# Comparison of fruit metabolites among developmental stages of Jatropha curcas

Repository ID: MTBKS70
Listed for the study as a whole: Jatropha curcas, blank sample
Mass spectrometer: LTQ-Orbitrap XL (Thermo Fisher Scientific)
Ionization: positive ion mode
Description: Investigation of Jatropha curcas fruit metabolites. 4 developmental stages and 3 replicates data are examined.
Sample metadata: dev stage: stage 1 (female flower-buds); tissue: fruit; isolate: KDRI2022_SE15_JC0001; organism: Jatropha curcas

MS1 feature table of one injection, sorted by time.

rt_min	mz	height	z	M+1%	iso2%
52.92	235.175	1.0e5	-	-	-
52.92	235.185	1.0e5	-	-	-
53.42	352.321	8.2e4	1	21	-
53.54	235.185	9.6e4	-	-	-
53.93	685.635	1.2e5	-	-	-
54.25	381.035	1.9e5	-	-	-
54.94	235.175	8.5e4	-	-	-
55.09	365.269	1.2e5	1	22	-
55.09	237.187	1.0e5	-	-	-
55.09	459.383	9.7e4	1	33	-
55.12	423.362	7.0e5	1	32	6
55.12	850.252	1.9e5	1	81	44
55.12	917.760	1.8e5	1	65	21
55.12	1083.954	8.1e4	1	81	32
55.24	1051.653	2.5e5	1	68	26
55.33	1255.724	8.6e4	1	89	37
55.59	663.454	1.3e5	1	40	9
55.62	235.185	1.2e5	1	17	-
55.62	235.175	8.9e4	-	-	-
55.65	309.997	1.6e5	-	-	-
55.80	379.038	5.7e5	1	7	-
55.83	308.000	1.8e5	-	-	-
55.83	235.176	1.2e5	-	-	-
55.83	235.185	1.1e5	-	-	-
55.87	102.091	2.4e5	-	-	-
55.87	382.029	1.3e5	-	-	-
56.08	235.175	1.0e5	-	-	-
56.24	256.263	3.6e5	1	16	-
56.30	102.091	1.9e5	-	-	-
56.61	593.276	3.5e5	1	36	7
56.74	102.091	2.0e5	-	-	-
56.89	104.107	8.1e5	-	-	-
